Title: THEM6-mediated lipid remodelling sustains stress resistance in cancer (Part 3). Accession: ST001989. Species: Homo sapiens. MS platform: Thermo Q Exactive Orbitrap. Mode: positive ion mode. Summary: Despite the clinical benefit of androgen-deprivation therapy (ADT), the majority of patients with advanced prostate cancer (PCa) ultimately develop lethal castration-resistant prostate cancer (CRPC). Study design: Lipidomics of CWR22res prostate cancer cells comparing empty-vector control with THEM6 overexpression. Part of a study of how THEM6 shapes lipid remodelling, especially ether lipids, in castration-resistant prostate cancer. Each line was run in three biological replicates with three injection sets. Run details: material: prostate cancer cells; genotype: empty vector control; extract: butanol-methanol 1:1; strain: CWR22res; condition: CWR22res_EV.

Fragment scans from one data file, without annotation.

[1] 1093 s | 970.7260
BEGIN PEAKS
382.865: 1000
480.838: 286
499.662: 98
583.379: 94
822.417: 111
END PEAKS

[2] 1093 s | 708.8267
BEGIN PEAKS
120.966: 815
140.901: 37
218.942: 1000
301.822: 35
316.918: 36
685.721: 40
END PEAKS

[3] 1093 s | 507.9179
BEGIN PEAKS
98.984: 105
116.010: 1000
196.961: 286
END PEAKS

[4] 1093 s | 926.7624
BEGIN PEAKS
118.942: 109
142.948: 254
156.834: 135
174.805: 119
240.924: 1000
338.900: 1000
396.230: 142
436.875: 399
514.419: 147
624.015: 166
665.125: 150
717.778: 131
833.177: 157
END PEAKS

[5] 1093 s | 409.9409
BEGIN PEAKS
98.984: 84
116.010: 1000
196.960: 157
END PEAKS

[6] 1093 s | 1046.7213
BEGIN PEAKS
85.035: 159
92.988: 169
262.906: 630
302.729: 167
360.882: 1000
458.857: 712
529.326: 207
937.379: 188
END PEAKS

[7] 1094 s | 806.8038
BEGIN PEAKS
120.965: 573
218.942: 1000
227.179: 66
293.880: 62
313.805: 70
483.923: 62
655.628: 72
END PEAKS

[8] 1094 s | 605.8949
BEGIN PEAKS
98.984: 86
116.010: 1000
196.960: 407
213.986: 63
294.938: 38
END PEAKS

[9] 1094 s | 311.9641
BEGIN PEAKS
98.984: 148
116.010: 1000
196.961: 80
END PEAKS

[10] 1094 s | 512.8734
BEGIN PEAKS
120.966: 1000
218.942: 479
END PEAKS

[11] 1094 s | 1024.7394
BEGIN PEAKS
87.073: 100
198.246: 110
240.925: 591
325.015: 139
338.901: 1000
381.959: 116
436.875: 407
474.668: 116
502.194: 121
713.404: 147
907.026: 145
END PEAKS

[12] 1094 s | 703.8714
BEGIN PEAKS
55.945: 38
98.984: 73
116.010: 1000
196.961: 469
294.937: 114
END PEAKS

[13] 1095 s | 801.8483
BEGIN PEAKS
70.939: 72
114.902: 76
116.010: 1000
196.961: 525
259.162: 95
289.096: 98
294.937: 230
344.850: 97
END PEAKS

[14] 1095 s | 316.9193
BEGIN PEAKS
120.966: 1000
END PEAKS

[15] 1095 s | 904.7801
BEGIN PEAKS
70.892: 60
120.965: 453
142.052: 66
155.924: 69
165.214: 64
218.942: 1000
316.918: 106
414.897: 104
774.543: 78
894.763: 85
END PEAKS

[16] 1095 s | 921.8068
BEGIN PEAKS
74.011: 67
84.095: 64
114.074: 70
120.965: 477
130.141: 66
218.942: 1000
316.917: 130
353.213: 81
414.897: 178
608.116: 79
711.008: 85
859.308: 116
881.257: 85
910.211: 82
END PEAKS

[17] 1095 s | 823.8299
BEGIN PEAKS
108.048: 37
120.966: 347
181.805: 48
196.064: 47
218.942: 1000
242.820: 43
316.919: 59
414.896: 70
497.219: 49
627.793: 44
658.238: 48
816.444: 48
END PEAKS

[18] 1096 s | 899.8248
BEGIN PEAKS
116.010: 1000
138.130: 106
196.961: 728
206.056: 93
294.936: 259
322.143: 105
475.246: 102
891.166: 123
END PEAKS

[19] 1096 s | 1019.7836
BEGIN PEAKS
75.019: 70
120.966: 384
161.049: 73
218.942: 1000
316.919: 203
414.893: 397
END PEAKS

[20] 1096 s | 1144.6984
BEGIN PEAKS
84.884: 176
138.895: 177
180.108: 215
262.906: 305
360.884: 1000
424.288: 238
458.858: 991
505.377: 260
556.836: 291
END PEAKS

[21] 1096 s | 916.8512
BEGIN PEAKS
116.010: 1000
196.961: 447
206.261: 120
212.945: 123
213.989: 333
294.936: 176
311.962: 219
392.914: 207
504.119: 145
728.697: 150
END PEAKS

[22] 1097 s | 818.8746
BEGIN PEAKS
74.999: 48
116.010: 1000
196.961: 408
213.989: 117
215.965: 63
294.936: 225
311.960: 99
372.230: 63
375.805: 64
392.917: 76
506.295: 66
END PEAKS

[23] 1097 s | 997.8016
BEGIN PEAKS
114.891: 319
116.010: 1000
196.961: 935
294.936: 556
321.908: 288
840.546: 302
END PEAKS

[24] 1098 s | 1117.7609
BEGIN PEAKS
79.937: 127
117.948: 126
120.965: 212
133.922: 128
145.899: 147
147.962: 133
180.043: 162
218.942: 1000
316.917: 312
414.895: 702
627.376: 149
END PEAKS

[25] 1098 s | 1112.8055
BEGIN PEAKS
111.069: 261
116.010: 1000
157.049: 227
196.961: 614
202.152: 292
213.987: 535
294.938: 419
311.965: 369
392.913: 757
512.766: 256
529.226: 263
592.236: 262
616.939: 297
709.142: 271
END PEAKS

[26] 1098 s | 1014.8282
BEGIN PEAKS
77.072: 98
99.126: 114
116.010: 1000
167.105: 135
196.961: 496
213.987: 322
235.870: 141
250.844: 147
294.937: 364
311.962: 209
392.912: 221
514.089: 149
765.745: 167
END PEAKS

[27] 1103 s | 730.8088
BEGIN PEAKS
54.984: 51
78.916: 54
142.948: 248
176.993: 60
179.050: 57
240.924: 1000
303.816: 61
338.901: 363
428.308: 67
673.123: 67
END PEAKS

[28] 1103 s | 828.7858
BEGIN PEAKS
67.923: 113
110.900: 139
142.948: 177
240.924: 1000
338.901: 781
END PEAKS

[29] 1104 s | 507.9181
BEGIN PEAKS
98.984: 81
116.010: 1000
196.961: 330
END PEAKS

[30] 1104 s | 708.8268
BEGIN PEAKS
54.019: 34
56.896: 36
59.910: 43
69.086: 36
92.897: 35
105.986: 43
120.966: 893
218.942: 1000
540.462: 64
END PEAKS

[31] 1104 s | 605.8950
BEGIN PEAKS
98.984: 86
116.010: 1000
196.960: 478
294.934: 34
END PEAKS

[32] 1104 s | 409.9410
BEGIN PEAKS
98.984: 97
116.010: 1000
196.960: 191
END PEAKS

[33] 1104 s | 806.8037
BEGIN PEAKS
58.963: 71
71.986: 74
120.965: 490
218.942: 1000
569.581: 103
END PEAKS

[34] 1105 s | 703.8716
BEGIN PEAKS
86.097: 43
98.984: 71
116.010: 1000
196.961: 484
213.987: 56
217.112: 43
294.937: 111
383.272: 46
451.220: 46
END PEAKS

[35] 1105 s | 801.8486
BEGIN PEAKS
57.902: 91
69.089: 90
75.021: 74
98.984: 126
116.010: 1000
141.821: 98
143.949: 93
196.961: 609
207.833: 93
294.937: 195
336.765: 97
639.442: 100
END PEAKS

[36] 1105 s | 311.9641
BEGIN PEAKS
62.061: 34
80.934: 39
98.984: 92
116.010: 1000
END PEAKS

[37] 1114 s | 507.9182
BEGIN PEAKS
98.984: 60
116.010: 1000
196.960: 266
END PEAKS

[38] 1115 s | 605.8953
BEGIN PEAKS
63.018: 55
98.984: 90
116.010: 1000
196.960: 550
283.704: 72
294.935: 93
END PEAKS

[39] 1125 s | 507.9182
BEGIN PEAKS
84.039: 34
98.984: 101
111.864: 32
116.010: 1000
196.960: 264
245.270: 41
251.073: 35
441.779: 41
END PEAKS

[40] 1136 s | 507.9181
BEGIN PEAKS
98.984: 85
116.010: 1000
196.961: 299
386.098: 52
END PEAKS
